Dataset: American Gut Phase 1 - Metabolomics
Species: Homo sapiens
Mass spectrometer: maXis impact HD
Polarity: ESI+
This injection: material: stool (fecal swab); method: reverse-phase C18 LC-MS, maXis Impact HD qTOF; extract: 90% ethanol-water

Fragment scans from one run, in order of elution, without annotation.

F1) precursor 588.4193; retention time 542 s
M (10–40 %): 99.0786 / 149.1337 / 352.2439 / 557.0477 / 583.4012
S (> 40 %): 81.0346 / 117.0911 / 175.1346 / 186.1261 / 233.1749 / 291.2099 / 334.2454 / 586.0522 / 586.5455

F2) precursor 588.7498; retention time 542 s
M (10–40 %): 81.0306 / 115.0803 / 117.0915 / 233.1701 / 271.8445 / 302.2075 / 349.2547 / 352.2489 / 505.8755 / 585.4727 / 586.0489 / 588.7521
S (> 40 %): 175.1352 / 334.2390

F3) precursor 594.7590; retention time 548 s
M (10–40 %): 99.0795 / 115.0738 / 186.1234 / 204.1537 / 215.1400 / 233.1758 / 274.1798 / 291.2201 / 429.3255 / 447.2925 / 591.4008
S (> 40 %): 117.0905 / 175.1344 / 310.3091

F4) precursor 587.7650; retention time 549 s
M (10–40 %): 101.0941 / 195.1538 / 233.1710 / 242.2498 / 291.2156 / 334.2365 / 480.1918 / 531.2706 / 532.3188 / 558.0193
S (> 40 %): 117.0922 / 157.1257 / 175.1313 / 586.0588

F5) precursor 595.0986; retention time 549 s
M (10–40 %): 81.0300 / 115.0731 / 124.0853 / 215.1472 / 273.1854 / 292.2238 / 313.2755 / 324.2518 / 576.5021
S (> 40 %): 117.0901 / 175.1345 / 186.1237 / 233.1759 / 310.3148

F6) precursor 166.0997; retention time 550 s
W (≤ 10 %): 83.0621 / 84.9867 / 85.0376 / 123.0691 / 125.0970 / 126.0762 / 149.0482
M (10–40 %): 125.0733
S (> 40 %): 124.0874 / 166.0972

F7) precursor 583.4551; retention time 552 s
W (≤ 10 %): 149.0813 / 175.1328 / 199.9100 / 233.1715 / 262.1972 / 564.5637 / 575.4504 / 580.2604 / 580.5695 / 581.2476 / 581.2929 / 581.4123 / 581.9245
S (> 40 %): 583.4539

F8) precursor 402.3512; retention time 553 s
W (≤ 10 %): 136.0523 / 139.0605 / 153.0849 / 340.2591
M (10–40 %): 121.0657 / 125.0635 / 138.0633 / 150.0681 / 175.0803 / 177.0926 / 315.1263 / 400.3655
S (> 40 %): 137.0579 / 402.3499

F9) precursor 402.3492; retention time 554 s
W (≤ 10 %): 102.0978 / 178.0000 / 192.0736 / 204.1447 / 239.2379 / 291.2296 / 311.3096 / 388.3461 / 399.2993
M (10–40 %): 137.0593 / 177.0923 / 190.9027 / 346.2882
S (> 40 %): 402.3482

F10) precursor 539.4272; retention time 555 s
W (≤ 10 %): 98.9821 / 101.0719 / 128.0749 / 198.9118 / 203.1756 / 270.2770 / 281.2973 / 327.2031 / 479.3258 / 519.5203 / 537.3299 / 537.5219
M (10–40 %): 282.2726
S (> 40 %): 539.4294

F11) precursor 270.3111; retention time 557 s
M (10–40 %): 129.9309 / 210.9792 / 230.2509 / 241.2728 / 254.2147
S (> 40 %): 85.1007 / 111.1198 / 148.0886 / 173.1125 / 230.1429

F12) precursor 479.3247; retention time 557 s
W (≤ 10 %): 81.0706 / 109.0780 / 207.0995 / 267.1469 / 267.1702 / 268.1802 / 311.1380 / 431.3556 / 432.3495 / 435.3630 / 436.3637 / 439.3129
M (10–40 %): 479.3244
S (> 40 %): 98.9848

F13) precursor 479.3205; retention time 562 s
W (≤ 10 %): 87.0445 / 116.9942 / 124.9379 / 191.0723 / 270.3215 / 311.1307 / 431.3622 / 432.3490 / 436.3617 / 477.3316
M (10–40 %): 267.1670 / 435.3614
S (> 40 %): 98.9849 / 479.3210

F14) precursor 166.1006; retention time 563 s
W (≤ 10 %): 84.0447 / 109.0408 / 123.0775 / 123.9651 / 124.1114
M (10–40 %): 125.0766
S (> 40 %): 124.0879 / 166.0976

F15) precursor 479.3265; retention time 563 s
W (≤ 10 %): 85.1029 / 176.0860 / 206.1165 / 274.0747 / 285.1764 / 311.1317 / 431.3535 / 432.3443 / 436.3656
M (10–40 %): 116.9932 / 267.1718 / 435.3583
S (> 40 %): 98.9840 / 479.3239

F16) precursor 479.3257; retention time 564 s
W (≤ 10 %): 100.9864 / 167.0686 / 177.1176 / 207.0965 / 242.1846 / 311.1396 / 419.2500 / 435.3629 / 436.3627
M (10–40 %): 124.9372 / 267.1715 / 431.3462
S (> 40 %): 98.9838 / 479.3241

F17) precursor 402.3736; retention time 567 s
W (≤ 10 %): 107.0834 / 133.1003 / 135.1163 / 175.0307 / 247.2470 / 369.3162 / 369.3457
M (10–40 %): 109.0897 / 137.1344 / 242.0652 / 365.9738 / 373.0970 / 382.3734
S (> 40 %): 402.3764

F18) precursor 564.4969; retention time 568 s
M (10–40 %): 264.2698 / 281.2936 / 299.2994 / 309.3228 / 311.3084 / 327.3417 / 433.0517 / 515.3351 / 562.3340 / 562.4752
S (> 40 %): 282.2799 / 310.3117 / 561.3249 / 564.5002

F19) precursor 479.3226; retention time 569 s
W (≤ 10 %): 80.9733 / 116.9945 / 124.9394 / 142.9466 / 167.0684 / 267.1718 / 268.1759 / 311.1309 / 431.3514 / 432.3598 / 435.3607 / 436.3652
S (> 40 %): 98.9837 / 479.3262

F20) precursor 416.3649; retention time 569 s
W (≤ 10 %): 119.0898 / 164.0806 / 168.0410 / 177.0902 / 188.1085 / 202.1306 / 239.1685 / 311.2898 / 399.1400 / 414.4283
M (10–40 %): 150.0686 / 191.1026
S (> 40 %): 151.0750 / 416.3651

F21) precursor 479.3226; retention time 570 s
W (≤ 10 %): 97.1013 / 137.0555 / 161.0576 / 196.1251 / 268.1790 / 311.1406 / 391.9333 / 431.3557 / 436.3590 / 463.3568
M (10–40 %): 267.1742 / 435.3605
S (> 40 %): 98.9836 / 479.3230

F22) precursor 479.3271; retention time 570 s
W (≤ 10 %): 85.1012 / 124.9374 / 138.1399 / 211.0551 / 246.9341 / 267.1712 / 295.8967 / 416.3697 / 431.3268 / 435.3504 / 477.3223
M (10–40 %): 311.1360
S (> 40 %): 98.9834 / 479.3230

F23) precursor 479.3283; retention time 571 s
W (≤ 10 %): 99.9883 / 267.1737 / 268.1818 / 282.2853 / 311.1346 / 312.1344 / 359.2191 / 431.3481 / 435.3593 / 436.3629 / 437.3640 / 476.3062
M (10–40 %): 98.9829
S (> 40 %): 479.3242

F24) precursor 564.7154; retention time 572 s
M (10–40 %): 264.2833 / 281.2945 / 283.2855 / 309.3217 / 348.7924 / 560.2924 / 561.3163 / 561.3471 / 561.4000 / 562.3547 / 562.3868 / 564.7196
S (> 40 %): 282.2820 / 310.3165

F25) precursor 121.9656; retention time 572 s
W (≤ 10 %): 94.0642
S (> 40 %): 121.9660

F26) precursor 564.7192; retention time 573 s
M (10–40 %): 262.2553 / 264.2667 / 299.3150 / 327.3342 / 515.3223 / 545.5107 / 561.4855 / 562.3214 / 562.3832
S (> 40 %): 281.2907 / 282.2799 / 310.3121 / 561.3329 / 564.7137

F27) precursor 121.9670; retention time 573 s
M (10–40 %): 82.0661 / 98.9423 / 105.0437
S (> 40 %): 121.9660

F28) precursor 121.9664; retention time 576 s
M (10–40 %): 95.0612
S (> 40 %): 121.9667

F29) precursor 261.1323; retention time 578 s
W (≤ 10 %): 90.9754 / 147.0824 / 149.0558 / 162.1324 / 175.0635 / 203.0840 / 219.0988
S (> 40 %): 261.1319

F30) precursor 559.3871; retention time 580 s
W (≤ 10 %): 98.9842 / 469.3127
M (10–40 %): 87.0463 / 125.0837 / 126.0663 / 282.2656 / 282.2954 / 515.3219 / 516.3233 / 556.2965 / 557.3823 / 557.5702
S (> 40 %): 124.0873 / 559.3843

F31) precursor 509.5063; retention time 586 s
W (≤ 10 %): 272.2770 / 300.3160
M (10–40 %): 226.2170 / 243.2557 / 253.2654 / 281.2976 / 283.2814 / 299.3013 / 387.2604 / 445.3690 / 507.3421
S (> 40 %): 254.2467 / 282.2818 / 509.5107

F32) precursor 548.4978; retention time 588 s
W (≤ 10 %): 123.1158 / 124.9368 / 240.2723 / 246.1111 / 333.2687 / 335.2235 / 479.4007 / 492.3950 / 505.3347 / 535.5192 / 545.3698 / 546.3745
M (10–40 %): 480.3332
S (> 40 %): 479.3224

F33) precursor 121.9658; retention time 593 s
W (≤ 10 %): 103.4840
S (> 40 %): 121.9654

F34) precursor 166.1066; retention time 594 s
W (≤ 10 %): 108.0450 / 123.0890 / 125.0758 / 149.1057
M (10–40 %): 148.0875
S (> 40 %): 124.0872

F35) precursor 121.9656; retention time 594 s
M (10–40 %): 122.0729 / 122.0974
S (> 40 %): 121.9668

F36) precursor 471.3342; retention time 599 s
W (≤ 10 %): 98.9776 / 112.0766 / 213.1636 / 231.1015 / 231.2072 / 239.1125 / 245.1525 / 285.0973 / 453.1918 / 468.3853 / 468.4295 / 469.3512 / 469.4348
S (> 40 %): 471.3281

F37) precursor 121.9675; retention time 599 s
W (≤ 10 %): 80.9400
S (> 40 %): 121.9669

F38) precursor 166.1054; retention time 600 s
W (≤ 10 %): 83.0574 / 124.0631 / 125.0770 / 125.0889 / 125.9449 / 138.1098 / 150.0677
M (10–40 %): 148.0883
S (> 40 %): 124.0877

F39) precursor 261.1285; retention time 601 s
W (≤ 10 %): 91.8858 / 116.0720 / 124.0836 / 126.0302 / 217.1801 / 245.0917 / 259.1136
S (> 40 %): 261.1304

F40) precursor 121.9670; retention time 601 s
W (≤ 10 %): 98.9478
S (> 40 %): 121.9660

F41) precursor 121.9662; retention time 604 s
W (≤ 10 %): 90.0660
S (> 40 %): 121.9652

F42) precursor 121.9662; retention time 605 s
W (≤ 10 %): 82.0547
S (> 40 %): 121.9656

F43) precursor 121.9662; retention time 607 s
W (≤ 10 %): 80.9398 / 108.0770
S (> 40 %): 121.9660

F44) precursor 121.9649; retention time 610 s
W (≤ 10 %): 80.9355
S (> 40 %): 121.9657

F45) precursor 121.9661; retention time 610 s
W (≤ 10 %): 121.0823
M (10–40 %): 122.0705 / 122.0963
S (> 40 %): 121.9666

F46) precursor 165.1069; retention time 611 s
W (≤ 10 %): 83.0608 / 109.0556 / 121.0786 / 123.0933 / 124.0658 / 131.0608
M (10–40 %): 84.0429 / 125.0686
S (> 40 %): 124.0871 / 148.0859

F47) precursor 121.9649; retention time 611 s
W (≤ 10 %): 80.9402 / 82.0619
S (> 40 %): 121.9669

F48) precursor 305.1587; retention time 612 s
W (≤ 10 %): 105.0063 / 164.0822 / 191.0243 / 203.0273 / 212.2358 / 213.2355 / 243.1214 / 247.2455 / 287.1820
M (10–40 %): 91.0543 / 190.0208 / 249.1214 / 303.3079
S (> 40 %): 305.1548

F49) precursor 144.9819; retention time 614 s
W (≤ 10 %): 103.9564 / 122.9680
M (10–40 %): 131.9613 / 144.9816
S (> 40 %): 121.9657

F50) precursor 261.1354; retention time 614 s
S (> 40 %): 90.9702 / 91.9792 / 126.0270 / 160.0933 / 161.1160 / 164.1119 / 165.0940

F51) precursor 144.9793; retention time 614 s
W (≤ 10 %): 123.9667
M (10–40 %): 131.9618 / 144.9832
S (> 40 %): 121.9662

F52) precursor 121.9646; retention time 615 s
W (≤ 10 %): 121.0752
M (10–40 %): 122.0704 / 122.0970
S (> 40 %): 121.9666

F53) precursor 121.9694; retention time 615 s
W (≤ 10 %): 106.9133
S (> 40 %): 121.9659

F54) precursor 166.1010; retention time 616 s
W (≤ 10 %): 123.0846 / 126.9730 / 137.1117 / 148.0847 / 150.0885
M (10–40 %): 83.0598 / 125.0722
S (> 40 %): 124.0867 / 166.0989

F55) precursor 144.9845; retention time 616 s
W (≤ 10 %): 103.9582 / 122.9672 / 123.9643
M (10–40 %): 131.9618 / 144.9816
S (> 40 %): 121.9658

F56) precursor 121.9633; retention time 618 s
W (≤ 10 %): 82.0657 / 108.9475
S (> 40 %): 121.9653

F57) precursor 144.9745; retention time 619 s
W (≤ 10 %): 103.9570 / 122.9693 / 123.9650
M (10–40 %): 131.9615
S (> 40 %): 121.9659

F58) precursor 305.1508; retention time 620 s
M (10–40 %): 191.0126 / 203.0783 / 212.2355 / 243.0407 / 259.0025
S (> 40 %): 140.0483 / 147.0136 / 151.0159 / 258.0017 / 262.2140 / 275.1303 / 286.1670 / 303.1104 / 303.1522

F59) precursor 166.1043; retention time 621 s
W (≤ 10 %): 82.0670 / 83.0387 / 83.0596 / 84.0463 / 109.9319 / 123.0835 / 125.0762 / 147.0946 / 148.0940 / 149.0889
S (> 40 %): 124.0875

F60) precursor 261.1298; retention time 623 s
W (≤ 10 %): 123.0410 / 124.0778 / 165.0909 / 175.1081 / 176.1154 / 178.1311 / 189.0875 / 202.0583 / 203.1283 / 259.1181
S (> 40 %): 261.1320

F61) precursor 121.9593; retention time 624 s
S (> 40 %): 95.0631 / 106.0712

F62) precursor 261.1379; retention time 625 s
S (> 40 %): 180.1154 / 182.1602 / 223.0278

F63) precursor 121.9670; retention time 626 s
W (≤ 10 %): 103.9532
S (> 40 %): 121.9659

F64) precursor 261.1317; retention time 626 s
W (≤ 10 %): 82.9446 / 91.9774 / 193.0697 / 203.1265 / 220.1653
M (10–40 %): 90.9792
S (> 40 %): 261.1303
